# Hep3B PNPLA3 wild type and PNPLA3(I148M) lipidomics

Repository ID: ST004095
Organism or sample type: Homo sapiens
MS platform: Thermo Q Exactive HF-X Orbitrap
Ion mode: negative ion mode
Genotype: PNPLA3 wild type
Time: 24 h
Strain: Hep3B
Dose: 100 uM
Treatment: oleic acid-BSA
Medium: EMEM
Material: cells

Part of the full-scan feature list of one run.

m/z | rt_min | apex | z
662.5342 | 13.89 | 6.9e4 | 1
407.1687 | 13.89 | 6.3e4 | 1
724.5209 | 13.90 | 1.2e5 | 1
564.5360 | 13.92 | 3.6e5 | 1
627.5320 | 13.92 | 3.5e5 | 1
600.5131 | 13.92 | 3.3e5 | 1
840.5750 | 13.92 | 2.8e5 | 1
868.6057 | 13.92 | 9.9e4 | -
704.5456 | 13.92 | 9.5e4 | 1
204.9399 | 13.92 | 4.9e4 | -
223.0282 | 13.92 | 3.9e4 | -
866.5898 | 13.93 | 2.0e5 | 1
1277.8094 | 13.95 | 1.3e5 | 1
636.5585 | 13.95 | 7.7e4 | 1
888.6770 | 13.95 | 4.4e4 | 1
694.5996 | 13.95 | 4.1e4 | -
316.9478 | 13.96 | 1.0e5 | -
294.9515 | 13.96 | 5.3e4 | -
707.5292 | 13.96 | 4.2e4 | 1
764.5811 | 13.98 | 3.3e5 | 1
446.9058 | 13.98 | 4.6e4 | -
1050.6774 | 13.99 | 3.2e5 | 1
775.5148 | 13.99 | 5.8e4 | -
250.9645 | 13.99 | 4.7e4 | -
1227.7406 | 13.99 | 4.3e4 | 1
869.6099 | 13.99 | 4.1e4 | -
228.9055 | 14.01 | 1.9e5 | -
329.0326 | 14.01 | 1.7e5 | -
232.9863 | 14.01 | 1.2e5 | -
241.9960 | 14.01 | 8.7e4 | -
378.9184 | 14.01 | 7.5e4 | -
1341.8256 | 14.01 | 4.7e4 | 1
1303.7871 | 14.02 | 9.3e4 | 1
224.8800 | 14.02 | 4.6e4 | -
741.5437 | 14.02 | 4.0e4 | -
384.9354 | 14.04 | 1.7e5 | -
233.9303 | 14.04 | 7.9e4 | -
264.9343 | 14.04 | 7.3e4 | -
216.8792 | 14.04 | 6.1e4 | -
221.8785 | 14.04 | 4.5e4 | -
212.9105 | 14.05 | 1.5e5 | -
300.0965 | 14.05 | 1.1e5 | -
310.9310 | 14.05 | 1.0e5 | -
222.8779 | 14.05 | 9.2e4 | -
629.4433 | 14.05 | 5.0e4 | -
766.5863 | 14.05 | 4.8e4 | -
692.5463 | 14.05 | 4.2e4 | -
667.5138 | 14.05 | 4.2e4 | -
929.6128 | 14.05 | 3.9e4 | -
821.5913 | 14.07 | 2.6e5 | 1
271.0160 | 14.07 | 2.0e5 | -
860.5915 | 14.07 | 8.6e4 | -
1159.7189 | 14.07 | 8.4e4 | 1
868.6533 | 14.07 | 6.6e4 | 1
219.8783 | 14.07 | 6.6e4 | -
657.4749 | 14.07 | 5.8e4 | -
870.6215 | 14.07 | 5.7e4 | -
858.5806 | 14.07 | 5.4e4 | -
234.9292 | 14.07 | 4.0e4 | -
988.6945 | 14.08 | 3.1e5 | 1
904.6193 | 14.08 | 8.8e4 | 1
792.6077 | 14.08 | 8.4e4 | -
1056.6824 | 14.08 | 4.1e4 | 1
753.5771 | 14.10 | 1.6e5 | 1
218.8776 | 14.10 | 4.5e4 | -
992.5168 | 14.10 | 4.4e4 | -
430.0691 | 14.10 | 3.9e4 | -
862.5586 | 14.12 | 3.7e5 | 1
859.5850 | 14.12 | 1.6e5 | -
685.5892 | 14.12 | 1.5e5 | 1
930.5475 | 14.12 | 1.1e5 | 1
742.6318 | 14.12 | 6.8e4 | -
924.5286 | 14.12 | 6.0e4 | 1
214.4869 | 14.12 | 5.0e4 | -
662.5735 | 14.13 | 2.1e5 | 1
730.5639 | 14.13 | 2.0e5 | 1
917.6131 | 14.13 | 1.7e5 | 1
299.9190 | 14.13 | 1.5e5 | 1
816.6127 | 14.13 | 1.1e5 | -
1126.7469 | 14.13 | 7.1e4 | 1
220.8771 | 14.13 | 6.9e4 | -
752.5611 | 14.13 | 5.7e4 | -
674.4846 | 14.13 | 4.9e4 | -
998.5328 | 14.13 | 4.5e4 | 1
778.6373 | 14.16 | 7.2e4 | -
236.9299 | 14.16 | 7.2e4 | -
202.9284 | 14.16 | 5.5e4 | -
852.5176 | 14.16 | 4.5e4 | -
904.5308 | 14.18 | 2.2e5 | 1
898.5146 | 14.18 | 1.1e5 | 1
932.6391 | 14.18 | 9.1e4 | 1
912.5728 | 14.18 | 8.1e4 | -
865.5789 | 14.18 | 7.7e4 | -
972.5176 | 14.18 | 6.9e4 | 1
959.5943 | 14.18 | 6.3e4 | -
1040.5051 | 14.18 | 5.6e4 | -
817.6163 | 14.18 | 5.6e4 | -
1097.8601 | 14.18 | 5.4e4 | -
1034.4878 | 14.18 | 5.4e4 | -
772.5708 | 14.18 | 4.5e4 | -
267.0098 | 14.18 | 3.9e4 | -
1397.8516 | 14.19 | 2.7e5 | 1
1351.8447 | 14.19 | 8.8e4 | 1
966.5007 | 14.19 | 5.8e4 | -
882.5429 | 14.19 | 4.3e4 | -
1164.7624 | 14.21 | 3.9e5 | 1
1024.6608 | 14.21 | 2.6e5 | 1
811.5808 | 14.22 | 8.1e4 | -
934.6533 | 14.22 | 7.3e4 | -
1464.8924 | 14.22 | 7.2e4 | 1
965.6214 | 14.22 | 6.6e4 | -
840.6128 | 14.24 | 2.5e5 | 1
653.5481 | 14.24 | 8.2e4 | -
897.6318 | 14.25 | 3.0e5 | 1
1196.7882 | 14.25 | 2.7e5 | 1
769.6231 | 14.25 | 1.6e5 | 1
826.6401 | 14.25 | 1.5e5 | 1
1096.8567 | 14.25 | 1.5e5 | -
991.6580 | 14.25 | 1.0e5 | 1
626.5278 | 14.25 | 7.4e4 | 1
344.9791 | 14.25 | 6.5e4 | -
496.4816 | 14.25 | 4.6e4 | -
242.9945 | 14.25 | 4.2e4 | -
756.5545 | 14.27 | 3.6e5 | 1
846.5976 | 14.27 | 3.0e5 | 1
872.6186 | 14.27 | 1.5e5 | -
590.5518 | 14.27 | 1.2e5 | 1
359.0709 | 14.27 | 4.0e4 | -
902.6015 | 14.28 | 2.7e5 | -
743.6053 | 14.28 | 2.2e5 | -
1030.5535 | 14.28 | 1.5e5 | 1
1036.5691 | 14.28 | 1.3e5 | -
666.5101 | 14.28 | 7.9e4 | -
939.6047 | 14.28 | 7.5e4 | -
1104.5566 | 14.28 | 6.2e4 | -
935.6578 | 14.28 | 6.1e4 | -
1367.8397 | 14.28 | 5.8e4 | -
1014.5752 | 14.28 | 5.1e4 | -
984.5572 | 14.28 | 5.1e4 | -
288.9365 | 14.28 | 5.0e4 | -
968.5820 | 14.30 | 3.6e5 | 1
866.6287 | 14.30 | 1.0e5 | 1
916.5685 | 14.30 | 8.2e4 | -
783.5732 | 14.30 | 7.9e4 | -
871.6156 | 14.31 | 3.1e5 | -
214.4828 | 14.31 | 1.3e5 | -
1591.2341 | 14.31 | 8.3e4 | -
910.6435 | 14.31 | 7.6e4 | -
845.6090 | 14.31 | 5.7e4 | -
818.5725 | 14.32 | 3.8e5 | 1
888.5743 | 14.32 | 2.2e5 | 1
226.9656 | 14.32 | 1.2e5 | -
304.9139 | 14.32 | 8.2e4 | -
468.4501 | 14.32 | 7.4e4 | -
933.5868 | 14.32 | 5.7e4 | -
528.4696 | 14.32 | 5.4e4 | -
297.1621 | 14.32 | 4.1e4 | -
965.6427 | 14.34 | 2.8e5 | 1
962.5651 | 14.34 | 2.6e5 | -
786.5280 | 14.34 | 1.6e5 | 1
942.5725 | 14.34 | 9.8e4 | -
850.6000 | 14.34 | 8.7e4 | -
271.2280 | 14.34 | 4.4e4 | -
1261.8135 | 14.35 | 1.3e5 | -
1595.1990 | 14.35 | 1.1e5 | -
972.6035 | 14.35 | 7.3e4 | -
804.6755 | 14.35 | 5.9e4 | -
239.0923 | 14.35 | 4.9e4 | -
214.6560 | 14.37 | 6.0e4 | -
795.6367 | 14.38 | 3.6e5 | -
214.4855 | 14.38 | 2.0e5 | -
848.5940 | 14.38 | 1.3e5 | -
988.5802 | 14.38 | 1.3e5 | 1
688.5886 | 14.38 | 9.9e4 | -
208.1519 | 14.38 | 8.1e4 | -
555.4982 | 14.38 | 6.1e4 | -
1714.2157 | 14.38 | 5.7e4 | -
726.6454 | 14.40 | 2.8e5 | 1
906.5463 | 14.40 | 2.2e5 | 1
1620.2147 | 14.40 | 2.1e5 | 1
1646.2318 | 14.40 | 2.0e5 | 1
994.5976 | 14.40 | 1.8e5 | -
1584.1941 | 14.40 | 1.3e5 | 1
963.5685 | 14.40 | 1.3e5 | -
884.5574 | 14.40 | 1.2e5 | -
1561.1872 | 14.40 | 9.9e4 | -
824.5827 | 14.40 | 8.1e4 | -
242.1758 | 14.40 | 7.2e4 | -
214.6609 | 14.40 | 5.1e4 | -
832.5151 | 14.41 | 2.1e5 | -
900.5313 | 14.41 | 2.0e5 | 1
946.5869 | 14.41 | 1.0e5 | 1
1516.1328 | 14.43 | 2.2e5 | 1
214.4819 | 14.43 | 2.2e5 | -
796.6421 | 14.43 | 1.7e5 | -
1138.7462 | 14.43 | 1.3e5 | -
832.1582 | 14.43 | 8.4e4 | -
208.1570 | 14.43 | 7.5e4 | -
1643.2672 | 14.44 | 1.3e5 | -
833.0610 | 14.44 | 1.0e5 | -
839.6537 | 14.44 | 9.9e4 | -
1555.2133 | 14.46 | 1.9e5 | 1
828.5165 | 14.46 | 1.7e5 | 1
1506.1489 | 14.46 | 1.4e5 | -
746.5215 | 14.46 | 1.2e5 | -
900.5391 | 14.46 | 8.9e4 | -
744.1822 | 14.47 | 2.2e5 | -
1513.0970 | 14.47 | 1.9e5 | -
738.6742 | 14.47 | 1.7e5 | -
1600.1477 | 14.47 | 1.1e5 | 1
916.5698 | 14.47 | 1.1e5 | -
862.6359 | 14.47 | 1.0e5 | -
302.8302 | 14.47 | 1.0e5 | -
211.0971 | 14.47 | 6.6e4 | -
858.5455 | 14.49 | 2.4e5 | -
796.5670 | 14.49 | 1.5e5 | -
481.3321 | 14.49 | 1.4e5 | -
881.5329 | 14.50 | 2.2e5 | -
1449.8427 | 14.50 | 1.6e5 | 1
612.5592 | 14.50 | 1.5e5 | -
1566.1488 | 14.50 | 8.9e4 | -
208.4028 | 14.50 | 5.7e4 | -
776.5572 | 14.52 | 2.8e5 | 1
849.5977 | 14.52 | 1.5e5 | -
942.4998 | 14.52 | 1.4e5 | -
694.5995 | 14.53 | 1.3e5 | -
888.5738 | 14.55 | 2.9e5 | 1
214.4852 | 14.55 | 1.7e5 | -
803.5845 | 14.55 | 1.3e5 | -
829.5980 | 14.55 | 1.3e5 | -
1335.8514 | 14.55 | 1.0e5 | 1
995.6006 | 14.55 | 7.1e4 | -
1149.7713 | 14.58 | 6.9e4 | -
884.6260 | 14.58 | 6.0e4 | -
1689.2100 | 14.58 | 4.2e4 | -
947.5888 | 14.59 | 7.4e4 | -
743.5440 | 14.59 | 6.9e4 | -
891.5953 | 14.59 | 6.5e4 | -
898.5822 | 14.59 | 5.3e4 | -
828.5787 | 14.59 | 5.2e4 | -
486.9967 | 14.59 | 5.2e4 | -
599.5289 | 14.59 | 4.4e4 | -
1262.7584 | 14.61 | 1.1e5 | -
841.6245 | 14.61 | 5.2e4 | -
227.0922 | 14.61 | 5.1e4 | -
756.5781 | 14.62 | 9.8e4 | 1
970.5890 | 14.62 | 6.5e4 | -
1037.5752 | 14.62 | 6.3e4 | -
910.6431 | 14.62 | 6.0e4 | -
991.6347 | 14.62 | 5.8e4 | 1
626.5478 | 14.62 | 4.7e4 | -
833.0319 | 14.62 | 4.2e4 | -
688.5890 | 14.64 | 1.7e5 | 1
777.5492 | 14.64 | 9.8e4 | -
1062.5843 | 14.64 | 5.1e4 | -
1014.5751 | 14.64 | 4.1e4 | -
824.5818 | 14.64 | 3.8e4 | -
764.5583 | 14.65 | 1.1e5 | -
1036.5696 | 14.67 | 1.3e5 | -
1452.8947 | 14.67 | 1.2e5 | 1
780.6377 | 14.67 | 4.4e4 | -
708.6150 | 14.68 | 1.2e5 | 1
894.6274 | 14.68 | 9.6e4 | 1
965.6200 | 14.68 | 8.2e4 | 1
852.6574 | 14.68 | 7.9e4 | 1
1178.7779 | 14.68 | 5.8e4 | 1
333.0954 | 14.68 | 3.9e4 | -
892.6069 | 14.70 | 1.9e5 | 1
1164.7624 | 14.70 | 1.8e5 | 1
769.6217 | 14.70 | 1.6e5 | 1
864.5735 | 14.70 | 1.3e5 | 1
776.6028 | 14.70 | 8.9e4 | -
650.5730 | 14.70 | 6.8e4 | -
765.5652 | 14.70 | 6.0e4 | -
682.5989 | 14.70 | 5.4e4 | -
1104.5574 | 14.70 | 5.0e4 | 1
932.5607 | 14.70 | 4.6e4 | -
862.5583 | 14.71 | 2.0e5 | 1
715.6125 | 14.71 | 6.6e4 | -
750.5876 | 14.71 | 6.1e4 | -
668.5843 | 14.71 | 4.9e4 | -
897.6319 | 14.72 | 3.0e5 | 1
769.5714 | 14.72 | 1.4e5 | -
718.5627 | 14.72 | 6.0e4 | -
930.5470 | 14.72 | 5.2e4 | -
685.5058 | 14.72 | 4.9e4 | -
1423.8289 | 14.74 | 1.1e5 | 1
736.5743 | 14.74 | 9.1e4 | -
1508.9206 | 14.74 | 5.6e4 | 1
1322.3291 | 14.74 | 4.2e4 | 1
1397.8511 | 14.75 | 4.7e4 | 1
884.6388 | 14.77 | 2.8e5 | 1
883.6264 | 14.79 | 7.3e4 | -
359.0709 | 14.79 | 4.3e4 | -
1032.7210 | 14.80 | 2.8e5 | 1
1249.8148 | 14.80 | 2.5e5 | 1
829.6058 | 14.80 | 1.2e5 | -
732.5549 | 14.81 | 1.4e5 | 1
612.5576 | 14.81 | 1.0e5 | 1
680.5454 | 14.81 | 8.2e4 | 1
872.5644 | 14.81 | 7.4e4 | -
786.5293 | 14.81 | 4.9e4 | -
1135.7198 | 14.81 | 4.3e4 | -
242.9945 | 14.81 | 4.3e4 | -
624.5575 | 14.83 | 2.2e5 | 1
692.5451 | 14.83 | 2.2e5 | 1
882.6237 | 14.83 | 1.2e5 | -
1305.8407 | 14.83 | 1.1e5 | 1
876.6244 | 14.84 | 1.8e5 | 1
1309.8376 | 14.84 | 5.8e4 | 1
1281.8416 | 14.87 | 4.2e4 | -
803.5893 | 14.89 | 1.2e5 | -
649.5136 | 14.90 | 1.4e5 | 1
1219.8041 | 14.90 | 1.2e5 | 1
1002.7103 | 14.90 | 1.0e5 | 1
219.8783 | 14.90 | 9.1e4 | -
742.6322 | 14.90 | 6.1e4 | 1
839.6172 | 14.90 | 5.3e4 | -
1173.7991 | 14.90 | 4.6e4 | 1
202.9391 | 14.90 | 4.3e4 | -
1152.7617 | 14.90 | 4.0e4 | -
815.6042 | 14.92 | 2.2e5 | -
777.6346 | 14.92 | 2.1e5 | 1
222.8778 | 14.92 | 1.3e5 | -
407.1686 | 14.92 | 1.0e5 | 1
216.8793 | 14.92 | 8.4e4 | -
657.4749 | 14.92 | 7.7e4 | 1
1075.8843 | 14.92 | 7.0e4 | 1
868.6020 | 14.92 | 6.6e4 | -
214.4846 | 14.92 | 5.9e4 | -
230.9313 | 14.92 | 4.8e4 | -
750.5869 | 14.92 | 4.3e4 | -
676.5888 | 14.93 | 2.1e5 | 1
859.5876 | 14.93 | 1.1e5 | 1
1382.7380 | 14.93 | 8.1e4 | 1
1195.7696 | 14.93 | 6.8e4 | 1
1330.7219 | 14.93 | 4.3e4 | 1
1132.7710 | 14.95 | 3.5e5 | 1
1314.7515 | 14.95 | 2.4e5 | 1
1095.8534 | 14.95 | 2.4e5 | 1
1168.7504 | 14.95 | 1.7e5 | 1
220.8771 | 14.95 | 8.4e4 | -
1308.7350 | 14.95 | 7.4e4 | 1
1262.7362 | 14.95 | 7.1e4 | 1
218.8775 | 14.95 | 4.5e4 | -
206.9420 | 14.95 | 4.2e4 | -
1398.7075 | 14.95 | 4.0e4 | -
271.0159 | 14.96 | 1.8e5 | -
811.5821 | 14.96 | 1.1e5 | -
1038.6775 | 14.96 | 7.9e4 | 1
221.8784 | 14.96 | 6.8e4 | -
629.4431 | 14.96 | 5.7e4 | -
224.8799 | 14.96 | 5.4e4 | -
1178.9326 | 14.96 | 4.7e4 | -
866.5907 | 14.98 | 1.8e5 | 1
595.3252 | 14.98 | 4.4e4 | -
1171.7519 | 14.98 | 3.9e4 | -
875.6861 | 14.99 | 1.1e5 | 1
300.0964 | 14.99 | 1.0e5 | -
805.6437 | 15.01 | 2.8e5 | 1
872.6835 | 15.02 | 2.3e5 | 1
840.6579 | 15.02 | 1.8e5 | 1
774.5870 | 15.02 | 6.6e4 | 1
706.5995 | 15.02 | 4.9e4 | -
1006.7031 | 15.02 | 4.6e4 | -
782.5703 | 15.02 | 4.3e4 | -
838.5582 | 15.04 | 1.8e5 | 1
906.5458 | 15.04 | 6.9e4 | 1
820.6069 | 15.04 | 6.6e4 | 1
1550.8917 | 15.04 | 3.9e4 | 1
783.6371 | 15.05 | 9.4e4 | 1
979.6350 | 15.05 | 6.7e4 | -
1381.8569 | 15.07 | 3.1e5 | 1
1161.7350 | 15.07 | 1.1e5 | 1
718.5622 | 15.07 | 5.6e4 | -
1449.8428 | 15.08 | 6.3e4 | 1
870.5626 | 15.08 | 5.0e4 | 1
911.6483 | 15.10 | 2.2e5 | 1
751.5163 | 15.10 | 6.1e4 | -
980.6384 | 15.10 | 4.1e4 | -
726.6256 | 15.13 | 2.4e5 | 1
794.6133 | 15.13 | 1.8e5 | 1
650.5732 | 15.13 | 1.7e5 | 1
1194.7740 | 15.13 | 1.3e5 | 1
1347.8116 | 15.13 | 6.9e4 | 1
311.1686 | 15.14 | 2.1e5 | -
613.5051 | 15.14 | 1.9e5 | 1
784.5867 | 15.14 | 1.8e5 | 1
680.6202 | 15.14 | 9.3e4 | -
1142.7341 | 15.14 | 8.0e4 | 1
315.2539 | 15.14 | 4.8e4 | -
890.5886 | 15.14 | 4.6e4 | -
498.1533 | 15.14 | 3.9e4 | -
1288.7366 | 15.16 | 1.6e5 | 1
629.4916 | 15.16 | 8.1e4 | 1
528.4700 | 15.16 | 7.3e4 | -
682.5974 | 15.16 | 6.0e4 | -
210.8837 | 15.16 | 5.6e4 | -
1356.7228 | 15.16 | 5.3e4 | -
692.5840 | 15.16 | 5.3e4 | -
